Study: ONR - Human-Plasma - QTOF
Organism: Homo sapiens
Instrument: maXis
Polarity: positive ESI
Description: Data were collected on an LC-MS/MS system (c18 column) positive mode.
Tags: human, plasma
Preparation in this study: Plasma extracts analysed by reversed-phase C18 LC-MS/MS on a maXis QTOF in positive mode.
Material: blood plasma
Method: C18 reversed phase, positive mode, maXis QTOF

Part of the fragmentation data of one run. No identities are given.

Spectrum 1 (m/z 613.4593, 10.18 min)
mz,intensity
184.887,7
283.201,4
283.265,9
355.069,4
610.584,3
611.418,5
611.923,5
613.458,100

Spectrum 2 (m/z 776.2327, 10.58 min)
mz,intensity
167.052,7
223.063,23
225.041,10
266.997,9
281.051,16
282.055,7
285.010,15
299.061,35
300.060,11
341.020,18
355.068,100
356.070,30
357.068,14
359.026,34
360.031,11
361.025,7
371.101,28
372.101,15
373.084,7
429.085,25
430.089,11
445.122,9

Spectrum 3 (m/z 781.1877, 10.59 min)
mz,intensity
223.064,4
224.063,2
225.041,2
266.997,2
281.050,2
285.013,2
299.064,2
300.064,3
301.051,2
341.018,2
355.073,9
356.070,7
357.067,9
358.070,2
359.028,2
361.032,3
371.103,3
372.106,2
373.102,2
429.087,2
430.095,2
781.188,100

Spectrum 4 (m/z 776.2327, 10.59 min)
mz,intensity
149.044,11
167.054,11
223.062,37
225.043,24
281.049,31
285.009,24
297.083,13
299.060,39
300.060,15
341.016,20
355.070,100
356.072,54
357.070,20
358.063,13
359.028,35
360.025,13
361.025,12
371.102,31
372.102,17
429.087,21
430.091,13
445.116,12

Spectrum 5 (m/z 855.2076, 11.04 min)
mz,intensity
223.061,8
281.052,8
285.008,10
299.060,11
300.063,5
342.017,4
343.013,4
355.068,22
356.077,17
357.069,22
359.028,6
360.024,6
361.027,8
371.100,6
372.102,6
373.099,7
429.089,7
430.097,4
431.085,8
446.120,4
447.120,4
855.207,100

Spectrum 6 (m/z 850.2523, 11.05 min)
mz,intensity
223.063,28
281.052,11
285.011,17
297.084,11
299.062,41
300.063,10
301.058,9
341.017,11
355.070,100
356.069,32
357.066,18
358.070,8
359.031,30
360.027,11
371.100,52
372.100,19
373.081,8
374.094,8
429.089,28
430.092,11
445.121,10
446.119,9

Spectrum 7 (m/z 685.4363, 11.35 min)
mz,intensity
175.036,5
190.901,5
195.098,9
197.075,9
209.078,5
233.117,4
297.139,5
683.431,13
685.434,100

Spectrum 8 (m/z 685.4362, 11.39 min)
mz,intensity
123.040,8
165.052,6
175.032,5
181.082,8
190.900,5
197.080,7
223.094,6
237.106,6
309.128,6
323.150,5
341.157,7
569.381,5
683.426,9
683.634,5
685.435,100

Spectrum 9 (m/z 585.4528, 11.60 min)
mz,intensity
153.050,3
179.064,3
181.084,4
209.114,3
213.014,3
223.091,4
235.089,4
237.108,4
251.086,4
253.138,4
529.389,3
582.366,3
583.300,3
583.385,4
583.484,4
585.448,100

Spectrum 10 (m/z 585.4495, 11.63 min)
mz,intensity
107.968,7
121.060,6
123.041,12
137.055,11
173.078,8
181.082,17
183.062,7
190.904,12
209.076,14
237.113,11
253.107,7
265.107,7
297.129,6
299.138,7
309.163,7
341.161,7
357.149,8
529.397,7
582.369,9
583.261,11
583.339,9
585.449,100

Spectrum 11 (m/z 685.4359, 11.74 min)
mz,intensity
123.042,5
132.987,6
137.055,5
177.087,7
181.084,5
208.888,4
211.095,6
216.924,5
237.107,4
327.136,4
339.145,6
341.155,3
365.156,4
369.182,3
385.182,4
682.348,5
683.429,5
683.519,5
683.627,4
685.439,100

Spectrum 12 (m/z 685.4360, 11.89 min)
mz,intensity
685.436,100

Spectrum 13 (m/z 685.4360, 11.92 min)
mz,intensity
685.436,100

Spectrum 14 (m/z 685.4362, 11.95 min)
mz,intensity
685.436,100

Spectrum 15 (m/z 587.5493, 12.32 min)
mz,intensity
80.949,5
123.039,8
137.054,6
147.002,4
158.963,4
190.899,4
198.084,5
211.094,4
216.921,10
217.005,4
226.951,4
237.110,6
255.122,5
261.074,5
267.119,7
295.146,5
339.176,4
585.368,5
585.449,8
585.533,8
587.548,100

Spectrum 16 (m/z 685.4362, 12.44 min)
mz,intensity
80.948,2
90.974,2
123.040,3
129.986,1
132.988,3
175.033,2
181.082,2
189.050,2
193.085,2
216.923,2
223.097,2
225.064,1
226.951,4
237.107,2
251.084,1
325.161,1
329.163,1
363.176,1
683.430,1
683.578,2
683.622,2
685.437,100

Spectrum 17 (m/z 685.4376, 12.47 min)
mz,intensity
80.949,2
129.988,2
137.059,2
158.961,2
181.076,2
197.074,2
209.078,3
216.922,2
223.097,2
237.110,3
255.120,2
263.096,2
295.157,2
307.157,2
309.139,2
311.148,2
325.137,2
329.160,1
383.204,2
385.179,2
683.450,4
685.436,100

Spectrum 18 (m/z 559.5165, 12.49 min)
mz,intensity
90.976,4
107.968,2
123.041,3
137.056,2
158.962,4
174.020,1
182.089,1
197.074,1
209.077,3
226.949,4
233.112,1
239.119,1
251.125,2
275.083,2
299.123,2
309.129,2
309.166,1
351.177,1
501.406,1
557.361,2
557.438,3
559.517,100

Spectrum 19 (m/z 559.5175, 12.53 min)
mz,intensity
90.974,2
123.040,3
137.056,2
165.051,2
177.090,2
179.061,2
181.121,1
193.082,2
197.079,2
209.079,2
216.919,2
235.123,2
237.104,2
237.140,2
251.122,2
323.150,2
329.153,2
357.126,1
557.286,3
557.411,2
557.446,4
559.517,100

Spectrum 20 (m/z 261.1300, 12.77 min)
mz,intensity
189.093,7
220.173,4
259.116,7
261.130,100

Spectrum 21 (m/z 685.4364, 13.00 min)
mz,intensity
90.975,3
123.040,5
158.961,4
175.032,3
181.083,2
197.078,4
216.921,3
217.104,5
219.057,2
221.114,2
226.951,2
235.098,2
237.105,3
253.101,2
255.118,2
297.129,2
337.160,2
383.202,4
683.372,3
683.437,5
683.533,2
685.435,100

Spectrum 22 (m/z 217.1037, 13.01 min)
mz,intensity
80.947,18
82.943,4
161.101,6
162.107,4
171.100,4
188.112,4
217.104,100

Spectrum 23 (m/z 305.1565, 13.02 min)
mz,intensity
80.949,5
91.056,5
167.990,7
303.142,14
305.155,100

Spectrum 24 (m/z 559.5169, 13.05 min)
mz,intensity
107.966,4
123.039,3
158.960,3
162.998,3
175.032,2
197.077,4
226.958,2
265.112,2
556.299,2
557.367,2
557.442,2
559.517,100

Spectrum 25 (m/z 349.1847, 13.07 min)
mz,intensity
80.945,5
193.085,6
233.114,4
293.135,7
347.167,12
349.184,100

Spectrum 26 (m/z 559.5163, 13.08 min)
mz,intensity
80.947,9
101.072,3
107.966,7
118.969,3
123.041,8
197.076,7
216.917,4
217.103,4
275.165,4
295.151,4
299.115,3
305.150,3
311.148,3
557.315,4
559.517,100
